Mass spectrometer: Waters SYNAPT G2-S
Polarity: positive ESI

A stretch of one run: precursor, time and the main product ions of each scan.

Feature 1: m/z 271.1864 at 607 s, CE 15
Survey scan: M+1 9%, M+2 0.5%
mz_values = np.array([84.9511, 96.0490, 100.9349, 113.8996, 116.9771, 127.0459, 132.8943, 156.8549, 158.8810, 183.0266, 198.1040, 233.1355, 243.0630, 256.9009, 257.0305, 271.1892])
intensity_values = np.array([11, 16, 33, 23, 16, 9, 26, 23, 13, 38, 19, 18, 17, 21, 20, 100])

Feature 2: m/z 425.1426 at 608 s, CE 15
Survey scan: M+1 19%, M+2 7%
mz_values = np.array([109.0571, 121.0907, 141.9640, 177.1117, 186.8103, 207.0260, 242.7789, 305.1059, 309.2547, 312.1931, 331.0894, 335.7681, 412.7694, 415.8575, 425.1420])
intensity_values = np.array([2, 2, 6, 3, 3, 3, 2, 2, 5, 3, 2, 3, 2, 2, 100])

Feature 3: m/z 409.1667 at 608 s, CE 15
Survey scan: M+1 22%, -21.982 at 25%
mz_values = np.array([122.0892, 192.0887, 241.8326, 289.1057, 304.2096, 317.3873, 336.1440, 344.1656, 392.2021, 406.1577, 407.0102, 409.1668])
intensity_values = np.array([1, 1, 1, 1, 1, 1, 1, 1, 1, 1, 1, 100])

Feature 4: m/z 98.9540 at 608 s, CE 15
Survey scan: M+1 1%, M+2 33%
mz_values = np.array([60.0517])
intensity_values = np.array([100])

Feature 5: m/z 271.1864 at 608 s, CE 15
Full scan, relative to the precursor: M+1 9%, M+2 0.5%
mz_values = np.array([90.0265, 121.0559, 152.0363, 156.8837, 170.8621, 176.0012, 184.9811, 202.0437, 202.0691, 216.1353, 227.0329, 228.0329, 231.1210, 237.0824, 271.1882])
intensity_values = np.array([43, 22, 40, 23, 21, 33, 26, 54, 50, 51, 23, 19, 34, 20, 100])

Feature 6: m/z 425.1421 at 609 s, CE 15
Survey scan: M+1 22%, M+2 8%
mz_values = np.array([87.9969, 102.8748, 125.1497, 131.1607, 133.9699, 135.9669, 169.8464, 171.8130, 176.8259, 186.9895, 193.8294, 195.9426, 200.8791, 241.9528, 243.0655, 245.2707, 264.7967, 286.0270, 286.3494, 300.1511, 325.9561, 397.0843, 401.3889, 412.3023, 420.2528, 420.8264, 422.2851, 425.1436])
intensity_values = np.array([8, 4, 5, 3, 4, 4, 4, 7, 3, 6, 5, 4, 4, 9, 7, 4, 4, 10, 4, 3, 4, 4, 3, 4, 3, 3, 5, 100])

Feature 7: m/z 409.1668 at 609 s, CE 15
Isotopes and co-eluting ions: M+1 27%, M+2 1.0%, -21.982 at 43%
mz_values = np.array([91.0462, 161.0668, 161.1896, 194.8485, 194.9419, 204.8767, 210.0547, 218.9414, 234.8040, 262.7881, 265.9583, 268.9743, 289.1032, 292.7903, 294.1759, 309.8816, 321.0226, 331.8666, 352.2256, 355.0974, 368.7951, 381.0131, 391.2174, 391.9484, 392.9000, 402.8437, 405.1287, 409.1676])
intensity_values = np.array([1, 1, 1, 1, 1, 1, 1, 1, 1, 2, 1, 1, 1, 1, 2, 1, 1, 1, 1, 2, 1, 1, 1, 1, 1, 1, 1, 100])

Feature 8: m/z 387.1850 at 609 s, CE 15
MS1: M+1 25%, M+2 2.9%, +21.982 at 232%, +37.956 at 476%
mz_values = np.array([77.0299, 103.0466, 105.0627, 106.0664, 180.8626])
intensity_values = np.array([4, 3, 100, 9, 4])

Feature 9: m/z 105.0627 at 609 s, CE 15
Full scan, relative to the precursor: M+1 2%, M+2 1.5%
mz_values = np.array([91.9693])
intensity_values = np.array([100])

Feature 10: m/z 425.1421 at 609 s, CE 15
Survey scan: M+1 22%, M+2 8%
mz_values = np.array([72.0740, 109.9765, 155.9774, 239.0891, 240.0766, 258.8152, 302.0063, 307.7989, 321.9835, 383.0893, 385.0118, 409.2718, 411.3020, 425.1427])
intensity_values = np.array([5, 3, 2, 4, 2, 5, 2, 4, 4, 3, 3, 4, 17, 100])

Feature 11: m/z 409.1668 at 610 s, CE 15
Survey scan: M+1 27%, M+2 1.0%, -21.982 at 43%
mz_values = np.array([120.0417, 147.9901, 167.1978, 186.8535, 195.0915, 218.8326, 262.9473, 269.1235, 326.8621, 357.1667, 372.1064, 405.1276, 409.1679])
intensity_values = np.array([2, 1, 2, 1, 1, 1, 1, 1, 1, 1, 1, 2, 100])

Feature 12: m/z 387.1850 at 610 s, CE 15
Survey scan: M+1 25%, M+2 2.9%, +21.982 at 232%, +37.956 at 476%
mz_values = np.array([77.0298, 79.0472, 80.0486, 105.0630, 106.0651, 107.1097, 119.0404, 141.0004, 144.0690, 179.0289, 261.9502, 297.2633, 307.1453, 327.1239, 370.1277, 373.7441])
intensity_values = np.array([5, 8, 7, 100, 7, 7, 7, 4, 5, 11, 5, 11, 10, 4, 8, 5])

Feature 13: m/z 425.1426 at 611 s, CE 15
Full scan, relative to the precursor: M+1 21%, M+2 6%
mz_values = np.array([64.9883, 95.8922, 104.0978, 118.1431, 123.1145, 142.1603, 169.9106, 180.9217, 211.0005, 222.0958, 222.1614, 228.8370, 230.1909, 240.9214, 251.2361, 282.7539, 291.2466, 292.1982, 334.4075, 348.2943, 350.2431, 356.1375, 358.1984, 369.4464, 380.9061, 400.9803, 403.3940, 425.1424])
intensity_values = np.array([7, 9, 8, 7, 6, 6, 10, 11, 6, 8, 18, 8, 7, 8, 6, 7, 15, 13, 7, 8, 7, 15, 8, 10, 6, 7, 6, 100])

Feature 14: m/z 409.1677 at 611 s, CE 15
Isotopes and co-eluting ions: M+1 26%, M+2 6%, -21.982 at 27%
mz_values = np.array([87.9887, 147.9935, 159.0855, 208.8977, 209.0904, 216.9042, 222.8930, 225.1980, 230.2844, 246.0328, 254.9337, 255.0024, 255.0780, 255.7869, 256.8159, 262.8291, 266.2262, 277.3077, 277.8089, 298.1257, 307.1260, 309.1014, 346.7915, 352.7616, 367.8852, 390.8285, 404.7737, 409.1681])
intensity_values = np.array([4, 3, 2, 2, 2, 1, 3, 2, 1, 3, 2, 2, 3, 1, 1, 1, 1, 2, 2, 1, 1, 3, 3, 2, 2, 1, 2, 100])

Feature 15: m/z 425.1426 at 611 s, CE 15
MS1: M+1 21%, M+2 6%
mz_values = np.array([98.9629, 109.9744, 203.1372, 204.8517, 216.7942, 227.0367, 236.8031, 236.8246, 279.9638, 293.1758, 301.8124, 320.8229, 331.1661, 350.9550, 364.8179, 366.1025, 425.1439])
intensity_values = np.array([6, 5, 6, 4, 5, 5, 4, 10, 7, 15, 6, 8, 4, 5, 7, 5, 100])

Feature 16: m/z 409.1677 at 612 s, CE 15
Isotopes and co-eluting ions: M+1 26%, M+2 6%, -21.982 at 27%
mz_values = np.array([113.9670, 147.0595, 158.0592, 188.8591, 228.1267, 231.1044, 231.7957, 310.7889, 323.0132, 328.9885, 339.2480, 351.1598, 409.1675])
intensity_values = np.array([5, 8, 4, 5, 5, 6, 3, 2, 17, 5, 3, 8, 100])

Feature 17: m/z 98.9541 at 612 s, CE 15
mz_values = np.array([86.1858])
intensity_values = np.array([100])

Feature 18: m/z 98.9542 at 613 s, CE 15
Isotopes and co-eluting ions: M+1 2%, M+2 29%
mz_values = np.array([74.1499])
intensity_values = np.array([100])

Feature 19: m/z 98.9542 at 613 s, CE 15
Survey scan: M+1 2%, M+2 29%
mz_values = np.array([53.8527])
intensity_values = np.array([100])

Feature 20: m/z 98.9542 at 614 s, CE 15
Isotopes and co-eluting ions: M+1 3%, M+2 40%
mz_values = np.array([71.8898])
intensity_values = np.array([100])

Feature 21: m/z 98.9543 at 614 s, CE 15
mz_values = np.array([66.1449, 73.0051])
intensity_values = np.array([77, 100])

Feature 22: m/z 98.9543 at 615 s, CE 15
mz_values = np.array([91.0061])
intensity_values = np.array([100])

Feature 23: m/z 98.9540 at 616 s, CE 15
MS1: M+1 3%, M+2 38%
mz_values = np.array([54.7914, 76.8837])
intensity_values = np.array([100, 44])

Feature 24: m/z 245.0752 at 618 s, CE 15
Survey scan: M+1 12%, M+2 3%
mz_values = np.array([50.9039, 66.0702, 83.9244, 85.1103, 94.9398, 99.1331, 124.9828, 130.1382, 140.0618, 146.0671, 147.0993, 155.0064, 157.0921, 157.9568, 159.9773, 166.0664, 169.0598, 170.0988, 176.1096, 202.1202, 207.2337, 216.1592, 225.0834, 225.8810, 235.0311, 241.0478, 242.9825, 242.9961])
intensity_values = np.array([23, 25, 28, 31, 28, 62, 28, 28, 100, 32, 26, 24, 85, 55, 28, 37, 27, 25, 43, 28, 28, 32, 37, 34, 42, 49, 30, 34])

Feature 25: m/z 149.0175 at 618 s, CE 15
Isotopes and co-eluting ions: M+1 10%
mz_values = np.array([65.0315, 121.0211])
intensity_values = np.array([12, 100])

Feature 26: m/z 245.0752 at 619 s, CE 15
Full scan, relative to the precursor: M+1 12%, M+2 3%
mz_values = np.array([142.0969, 144.9868, 153.9718, 181.1573, 189.0632, 201.1149, 209.0582, 217.8673])
intensity_values = np.array([67, 61, 64, 67, 78, 47, 100, 50])

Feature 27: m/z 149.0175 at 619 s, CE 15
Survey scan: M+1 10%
mz_values = np.array([65.0298, 65.0330, 69.9744, 106.0581, 121.0229, 136.0841, 149.0171])
intensity_values = np.array([32, 95, 40, 38, 70, 24, 100])

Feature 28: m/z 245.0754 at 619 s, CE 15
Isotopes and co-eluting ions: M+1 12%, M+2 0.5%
mz_values = np.array([51.9378, 52.9914, 67.9281, 72.9334, 77.0661, 90.9325, 94.8613, 105.0610, 115.1158, 115.9557, 121.9793, 123.0755, 128.0563, 130.8342, 158.8820, 174.0092, 178.9627, 185.0934, 187.0703, 202.0738, 203.0837, 206.9361, 212.0527, 217.7969, 227.1638, 228.7876, 231.1277, 241.1869])
intensity_values = np.array([38, 29, 41, 76, 40, 46, 56, 32, 53, 37, 55, 62, 37, 28, 41, 47, 33, 49, 35, 100, 40, 37, 29, 29, 49, 29, 33, 27])

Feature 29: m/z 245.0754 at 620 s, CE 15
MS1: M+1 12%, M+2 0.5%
mz_values = np.array([91.0485, 101.9402, 109.0941, 127.0451, 130.9899, 147.0718, 161.0928, 165.1122, 176.1174, 187.9314, 203.0786, 228.1210])
intensity_values = np.array([96, 36, 41, 35, 36, 100, 50, 98, 55, 34, 79, 36])

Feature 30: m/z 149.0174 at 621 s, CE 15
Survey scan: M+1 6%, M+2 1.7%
mz_values = np.array([74.9281, 93.0275, 114.9447, 121.0208, 122.0234])
intensity_values = np.array([21, 100, 45, 75, 71])

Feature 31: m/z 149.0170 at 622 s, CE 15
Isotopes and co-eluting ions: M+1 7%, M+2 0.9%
mz_values = np.array([65.0336, 93.0266, 121.0184, 149.0155])
intensity_values = np.array([100, 89, 34, 38])

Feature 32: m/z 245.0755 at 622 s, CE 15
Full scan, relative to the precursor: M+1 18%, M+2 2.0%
mz_values = np.array([87.0196, 94.9344, 118.0322, 129.0620, 131.0784, 135.0866, 140.0340, 157.8865, 161.0924, 162.0964, 165.0642, 170.0907, 175.1423, 178.9628, 195.9564, 227.1735, 236.7876])
intensity_values = np.array([32, 71, 27, 57, 27, 70, 100, 36, 41, 36, 46, 34, 27, 32, 71, 64, 43])

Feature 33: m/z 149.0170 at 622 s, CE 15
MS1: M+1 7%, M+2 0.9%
mz_values = np.array([93.0273, 121.0215, 149.0178])
intensity_values = np.array([52, 100, 59])

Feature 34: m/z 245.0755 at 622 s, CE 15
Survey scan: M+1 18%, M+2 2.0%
mz_values = np.array([106.0571, 107.0776, 133.0744, 133.0928, 159.0744, 167.0531, 190.0747, 190.1186, 196.0263, 206.8681, 208.9673])
intensity_values = np.array([75, 21, 28, 100, 31, 44, 42, 24, 21, 39, 35])

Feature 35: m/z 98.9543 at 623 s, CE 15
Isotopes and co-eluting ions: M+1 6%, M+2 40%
mz_values = np.array([93.8811])
intensity_values = np.array([100])

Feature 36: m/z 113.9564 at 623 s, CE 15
mz_values = np.array([113.0638])
intensity_values = np.array([100])

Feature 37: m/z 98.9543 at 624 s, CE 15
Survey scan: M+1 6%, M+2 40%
mz_values = np.array([98.9796])
intensity_values = np.array([100])

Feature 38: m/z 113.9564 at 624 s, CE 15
mz_values = np.array([89.0312])
intensity_values = np.array([100])

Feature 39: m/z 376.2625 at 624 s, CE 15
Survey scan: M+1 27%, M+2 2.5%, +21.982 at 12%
mz_values = np.array([71.9100, 106.8708, 127.1418, 195.0243, 197.0393, 208.7936, 209.1230, 210.9529, 211.0941, 221.0741, 223.1015, 224.2437, 248.8277, 258.1031, 260.1489, 271.8273, 275.1777, 275.8500, 283.0338, 292.2040, 293.1842, 302.1856, 302.1912, 310.9213, 316.7663, 326.1672, 339.2051, 376.2628])
intensity_values = np.array([5, 4, 5, 4, 6, 5, 8, 9, 4, 4, 5, 5, 5, 8, 13, 4, 13, 5, 4, 8, 12, 27, 10, 4, 7, 4, 4, 100])

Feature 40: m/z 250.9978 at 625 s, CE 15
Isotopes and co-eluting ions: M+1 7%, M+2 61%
mz_values = np.array([67.9957, 98.9762, 109.0205, 109.0571, 109.0935, 131.9248, 144.8629, 149.0035, 153.0135, 167.8541, 172.8578, 195.0243, 195.9542, 212.2360, 233.0957])
intensity_values = np.array([25, 100, 33, 48, 28, 25, 89, 64, 38, 60, 20, 75, 27, 44, 19])

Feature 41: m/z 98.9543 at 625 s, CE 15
mz_values = np.array([65.3907, 80.9658])
intensity_values = np.array([40, 100])

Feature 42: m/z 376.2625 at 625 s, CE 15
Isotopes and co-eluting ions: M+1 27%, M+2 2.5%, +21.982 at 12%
mz_values = np.array([84.0401, 124.0818, 125.0643, 126.0449, 134.0672, 191.0331, 191.1097, 207.0820, 208.1403, 209.1242, 209.1780, 210.1060, 216.1165, 218.1282, 219.1102, 246.0208, 260.1523, 275.1715, 292.1991, 293.1881, 302.1827, 303.1799, 303.1885, 338.0787, 345.7670, 358.2521, 359.2498, 376.2635])
intensity_values = np.array([3, 3, 6, 2, 2, 2, 2, 5, 3, 14, 1, 1, 2, 2, 4, 2, 2, 8, 13, 4, 9, 3, 2, 2, 1, 2, 1, 100])

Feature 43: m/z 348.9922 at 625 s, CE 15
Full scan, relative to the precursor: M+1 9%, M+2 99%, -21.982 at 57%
mz_values = np.array([55.9254, 84.9521, 86.8759, 87.0184, 87.0538, 88.0584, 115.0470, 115.0510, 115.0828, 115.0889, 118.0636, 147.0756, 158.1833, 161.9893, 164.8642, 165.0595, 171.1151, 174.0865, 209.0935, 225.0998, 225.1131, 230.8387, 244.0246, 267.1199, 267.1635, 267.2832, 272.9789, 333.2112])
intensity_values = np.array([9, 10, 9, 12, 100, 8, 11, 14, 9, 14, 24, 8, 16, 6, 12, 7, 9, 18, 31, 13, 6, 10, 15, 7, 15, 7, 27, 8])

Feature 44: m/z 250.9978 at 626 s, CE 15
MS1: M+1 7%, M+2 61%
mz_values = np.array([83.9436, 84.0711, 98.9767, 111.8865, 118.9117, 119.0792, 132.8982, 133.0714, 147.1135, 149.9007, 150.9099, 159.0732, 162.0929, 165.0652, 167.8556, 168.9034, 169.0949, 175.0074, 182.1065, 184.1144, 184.8822, 215.0148])
intensity_values = np.array([63, 28, 96, 26, 37, 68, 23, 54, 100, 30, 47, 17, 27, 42, 17, 30, 19, 93, 27, 19, 20, 23])

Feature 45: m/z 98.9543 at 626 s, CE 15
mz_values = np.array([63.2119])
intensity_values = np.array([100])

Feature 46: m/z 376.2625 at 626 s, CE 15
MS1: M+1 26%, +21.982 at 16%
mz_values = np.array([108.0386, 143.8943, 179.0323, 191.1118, 195.0268, 196.0254, 209.1286, 210.1073, 210.1252, 218.1258, 219.1128, 219.1290, 239.7600, 260.7166, 274.8789, 275.1757, 276.1697, 276.1772, 289.2828, 292.1936, 292.2053, 293.1861, 295.1930, 302.1856, 336.2593, 343.2240, 359.2621, 376.2625])
intensity_values = np.array([2, 2, 2, 3, 2, 2, 6, 3, 2, 5, 3, 4, 6, 2, 2, 7, 2, 2, 2, 3, 8, 4, 3, 13, 2, 3, 2, 100])

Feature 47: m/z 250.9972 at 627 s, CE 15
mz_values = np.array([69.0613, 85.0923, 98.9773, 123.0707, 133.0927, 135.0555, 136.1157, 152.0545, 153.8745, 155.9924, 192.9766, 195.0034, 202.0712, 211.0716, 237.1240, 239.1680])
intensity_values = np.array([34, 34, 100, 27, 86, 94, 21, 57, 46, 26, 21, 39, 43, 24, 37, 59])

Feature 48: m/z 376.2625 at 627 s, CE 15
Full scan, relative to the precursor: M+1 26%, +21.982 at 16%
mz_values = np.array([104.9844, 109.0205, 147.0919, 180.0346, 209.1243, 210.1116, 210.1314, 218.1259, 232.7975, 245.1269, 256.0668, 257.1941, 275.1741, 276.1805, 286.1865, 292.2002, 293.1047, 293.1846, 294.1860, 294.2003, 294.3558, 295.1902, 296.2037, 302.1860, 303.1881, 339.9422, 343.2302, 376.2638])
intensity_values = np.array([2, 2, 2, 2, 9, 2, 2, 2, 2, 3, 2, 2, 6, 3, 3, 7, 3, 12, 2, 6, 4, 5, 4, 21, 4, 3, 4, 100])

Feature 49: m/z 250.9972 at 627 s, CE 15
mz_values = np.array([67.9272, 91.0472, 95.0780, 98.9753, 111.8848, 127.8965, 141.0626, 148.9111, 151.0327, 151.9400, 158.0977, 166.0683, 167.9114, 175.1384, 194.9522, 207.1071, 212.9655, 213.0342, 218.2055, 233.0272])
intensity_values = np.array([36, 33, 59, 77, 39, 25, 27, 26, 42, 33, 38, 48, 76, 29, 23, 52, 24, 36, 38, 100])

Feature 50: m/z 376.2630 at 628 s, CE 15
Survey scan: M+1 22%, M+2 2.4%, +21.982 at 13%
mz_values = np.array([69.9111, 77.0161, 118.9918, 125.0636, 131.0274, 158.8642, 179.0279, 191.1119, 195.0237, 204.9079, 209.1251, 210.1284, 214.0371, 240.0748, 275.1706, 292.1998, 293.1856, 294.1895, 302.1889, 303.1885, 313.0562, 319.1144, 329.2360, 335.2028, 358.2442, 359.1712, 370.4386, 376.2618])
intensity_values = np.array([4, 3, 4, 20, 4, 4, 8, 4, 4, 8, 11, 4, 3, 3, 6, 7, 9, 5, 9, 8, 3, 5, 8, 3, 3, 3, 3, 100])

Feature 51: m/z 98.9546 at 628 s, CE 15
mz_values = np.array([70.0878, 75.4014])
intensity_values = np.array([80, 100])
